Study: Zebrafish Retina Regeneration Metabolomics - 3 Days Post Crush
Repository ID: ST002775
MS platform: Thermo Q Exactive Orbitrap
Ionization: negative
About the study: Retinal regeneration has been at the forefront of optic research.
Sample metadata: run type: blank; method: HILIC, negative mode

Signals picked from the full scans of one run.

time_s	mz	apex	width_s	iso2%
409	141.016	1.5e7	4	-
409	133.013	7.5e5	6	-
410	312.899	8.0e5	146	-
412	101.023	3.4e5	9	-
414	370.924	3.3e5	147	-
415	274.880	2.6e5	181	-
416	335.952	3.8e5	195	-
418	101.023	3.3e5	21	-
419	372.866	4.3e5	121	-
420	232.925	7.6e6	182	-
420	292.892	2.4e6	141	-
420	311.902	1.2e6	142	-
420	292.947	1.2e6	173	-
420	233.924	1.1e6	181	-
420	101.060	1.1e6	28	-
421	116.928	2.1e7	13	-
423	174.954	5.4e5	166	-
423	430.836	3.7e5	122	-
425	310.903	5.9e6	146	-
425	370.869	2.4e6	125	-
427	368.872	2.9e5	181	-
428	116.928	2.1e7	4	-
428	141.016	1.5e7	6	-
428	101.060	1.2e6	14	-
428	84.008	5.7e5	359	-
430	116.928	2.0e7	9	-
430	155.001	6.0e6	13	-
430	119.034	4.4e6	16	-
431	146.045	3.1e5	14	-
432	143.107	1.6e6	95	-
435	119.034	4.4e6	16	-
435	154.947	6.3e5	6	-
437	101.023	3.1e5	12	-
439	136.107	3.0e5	273	-
441	116.928	2.1e7	9	-
447	141.016	1.4e7	4	-
448	133.013	1.2e6	39	-
449	116.928	2.4e7	10	-
449	235.954	9.7e5	336	-
449	313.932	6.4e5	236	-
451	143.107	1.6e6	10	-
452	101.023	3.1e5	16	-
455	194.906	9.6e6	200	-
455	208.934	3.3e6	195	-
455	96.959	3.1e6	4	-
455	272.884	2.5e6	213	-
455	158.938	2.1e6	12	-
455	216.854	1.4e6	45	-
455	195.906	1.3e6	200	-
455	210.932	1.3e6	197	-
455	286.913	1.2e6	193	-
455	350.861	7.2e5	183	-
455	154.947	6.0e5	22	-
455	174.946	5.8e5	68	-
455	178.963	5.5e5	6	-
455	273.884	4.9e5	202	-
455	192.911	4.7e5	207	-
455	209.934	3.7e5	175	-
455	200.945	3.3e5	6	-
455	273.892	2.9e5	22	-
455	364.890	2.8e5	157	-
455	217.854	2.8e5	44	-
455	196.902	2.6e5	168	-
456	101.060	1.1e6	7	-
459	116.928	2.0e7	4	-
461	116.928	2.1e7	10	-
462	154.947	6.1e5	7	-
464	97.040	3.4e5	127	-
465	155.001	5.5e6	8	-
466	178.972	3.1e5	120	-
471	101.060	1.2e6	26	-
473	101.023	3.0e5	8	-
474	155.001	5.5e6	15	-
475	116.928	2.0e7	15	-
476	96.969	7.3e5	107	-
478	101.023	2.9e5	8	-
480	116.928	2.0e7	14	-
480	119.034	4.4e6	4	-
482	143.107	1.6e6	45	-
490	155.001	5.2e6	7	-
490	101.060	1.2e6	7	-
491	119.034	4.4e6	31	-
494	141.016	1.5e7	10	-
494	101.060	1.2e6	8	-
494	101.023	3.1e5	16	-
497	116.928	1.8e7	7	-
499	154.062	2.7e5	191	-
501	155.001	5.0e6	12	-
502	116.928	1.8e7	4	-
502	101.023	3.1e5	10	-
505	116.928	1.9e7	4	-
507	116.928	1.7e7	4	-
508	143.107	1.6e6	40	-
510	116.928	1.9e7	9	-
510	101.060	1.2e6	19	-
514	116.928	1.8e7	5	-
515	141.016	1.5e7	5	-
515	174.954	4.0e5	8	-
516	101.023	3.1e5	19	-
519	116.928	1.8e7	7	-
521	116.928	1.7e7	4	-
524	174.954	3.5e5	14	-
525	116.928	1.8e7	34	-
528	119.034	4.3e6	6	-
531	141.016	1.6e7	5	-
532	101.060	1.2e6	8	-
536	119.034	4.4e6	15	-
536	154.947	3.9e5	16	-
537	158.938	1.9e6	37	-
538	155.001	4.7e6	15	-
538	101.023	2.9e5	6	-
541	101.060	1.3e6	39	-
544	107.024	2.6e5	219	-
545	174.954	3.6e5	13	-
547	101.023	3.1e5	10	-
548	201.025	5.4e5	75	16
552	141.016	1.6e7	4	-
552	155.001	4.2e6	7	-
553	101.023	2.9e5	4	-
554	141.016	1.6e7	6	-
554	174.954	3.4e5	148	-
555	119.034	4.2e6	19	-
557	116.928	1.6e7	27	-
559	141.016	1.5e7	5	-
559	155.001	4.2e6	9	-
563	101.023	3.0e5	4	-
567	143.107	1.6e6	29	-
569	155.001	4.1e6	9	-
571	158.938	1.8e6	25	-
573	101.023	3.0e5	10	-
574	101.060	1.2e6	8	-
575	119.034	4.3e6	18	-
576	107.024	2.8e5	29	-
580	155.001	4.0e6	24	-
585	101.060	1.2e6	5	-
586	141.016	1.6e7	6	-
586	116.928	1.4e7	4	-
586	101.023	2.9e5	7	-
588	116.928	1.3e7	3	-
588	119.034	4.3e6	18	-
589	141.016	1.6e7	12	-
591	217.003	9.7e6	22	1
591	202.987	5.3e5	27	-
592	116.928	1.3e7	5	-
592	299.007	5.8e5	30	-
595	116.928	1.3e7	8	-
596	235.974	3.9e6	197	-
599	119.034	4.3e6	27	-
603	101.023	2.9e5	12	-
607	97.040	4.9e5	219	-
607	91.029	3.4e5	261	-
613	116.928	1.3e7	5	-
613	101.060	1.2e6	9	-
615	141.016	1.7e7	27	-
615	116.928	1.4e7	7	-
615	107.024	2.9e5	44	-
617	234.976	3.6e6	275	-
617	271.941	4.4e5	263	-
617	101.023	2.9e5	8	-
620	155.001	3.7e6	8	-
620	101.023	2.9e5	10	-
621	116.928	1.3e7	8	-
621	101.060	1.1e6	7	-
622	141.016	1.6e7	3	-
622	236.971	1.4e6	260	-
622	104.024	2.6e5	30	-
625	141.016	1.6e7	3	-
629	101.060	1.2e6	8	-
633	119.034	4.2e6	19	-
636	155.001	3.6e6	17	-
636	101.023	3.0e5	8	-
637	141.016	1.7e7	14	-
637	116.928	1.3e7	15	-
638	158.938	1.8e6	26	-
642	101.060	1.2e6	9	-
644	141.016	1.7e7	8	-
644	107.024	3.0e5	53	-
646	101.023	2.9e5	12	-
647	101.060	1.2e6	8	-
649	116.928	1.2e7	8	-
654	155.001	3.7e6	8	-
655	141.016	1.7e7	10	-
656	116.928	1.5e7	14	-
657	101.023	2.9e5	9	-
658	141.016	1.6e7	9	-
658	146.965	1.9e6	71	-
658	109.040	3.5e5	326	-
658	121.040	3.3e5	285	-
663	101.023	2.8e5	8	-
664	155.001	3.9e6	5	-
664	158.938	1.9e6	19	-
664	143.107	1.7e6	95	-
666	116.928	1.8e7	5	-
669	155.001	4.5e6	4	-
672	119.034	4.2e6	29	-
672	143.107	1.7e6	8	-
672	289.897	2.8e5	331	-
673	172.957	3.4e6	66	-
673	529.464	3.7e5	9	9
674	116.928	2.4e7	9	-
